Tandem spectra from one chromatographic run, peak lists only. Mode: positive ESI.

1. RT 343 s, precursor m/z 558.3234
abundant, over 33%:
184.0737
less abundant, 8 to 33%:
104.1049	540.3042
low abundance, up to 8%:
185.0706	522.3090	541.3106

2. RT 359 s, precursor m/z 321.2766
abundant, over 33%:
209.1520
less abundant, 8 to 33%:
210.1528	321.2785
low abundance, up to 8%:
127.0752

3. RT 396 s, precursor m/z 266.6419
abundant, over 33%:
104.1078	184.0749	198.9700	216.9791
less abundant, 8 to 33%:
86.0988	112.9920	125.0023	130.9989	136.9325	139.0313	154.9420	162.9466	172.9541	180.9595

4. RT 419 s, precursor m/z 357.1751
abundant, over 33%:
339.1650	357.1746
less abundant, 8 to 33%:
227.0596	340.1650
low abundance, up to 8%:
128.9837	131.0890	201.0420	235.0653	254.0828

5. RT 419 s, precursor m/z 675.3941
abundant, over 33%:
339.1628	357.1750
less abundant, 8 to 33%:
340.1662	358.1798	375.1837
low abundance, up to 8%:
341.1745	341.2081	355.1613	359.1806	376.1889

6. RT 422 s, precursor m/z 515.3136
abundant, over 33%:
104.1077	459.2492
less abundant, 8 to 33%:
146.9819	313.2740	460.2514	478.3309
low abundance, up to 8%:
86.0969	184.0736	240.1011	314.2754	478.2620	479.3245	485.7795	515.3125

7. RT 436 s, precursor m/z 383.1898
abundant, over 33%:
365.1781	383.1884
less abundant, 8 to 33%:
187.0308	227.0596	293.1073	366.1861
low abundance, up to 8%:
151.0056	209.0503	229.0780	240.0647	273.0809	291.0858	295.1025	367.1873

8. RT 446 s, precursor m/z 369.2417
abundant, over 33%:
275.1508	308.2686
less abundant, 8 to 33%:
122.0963	329.2476

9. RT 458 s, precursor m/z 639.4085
abundant, over 33%:
639.4083
low abundance, up to 8%:
367.3264

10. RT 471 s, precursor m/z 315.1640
abundant, over 33%:
315.1642
low abundance, up to 8%:
105.0387	110.9755	123.0141	128.9879	133.9884	146.9979	149.0654	185.0485	203.0588	215.0658	225.0854	243.0920	255.0884

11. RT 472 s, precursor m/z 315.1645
abundant, over 33%:
315.1647
low abundance, up to 8%:
115.9787	128.9883	146.9985	149.0621	167.0430	185.0464	215.0596	216.0680	225.0815

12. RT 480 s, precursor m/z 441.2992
abundant, over 33%:
441.2999
low abundance, up to 8%:
441.2159

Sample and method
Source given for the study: food metagenome
Instrument: maXis
Material: kaplin smelt 18
Method: dilution 5x
Project: GFOP - subsets - Qemistree
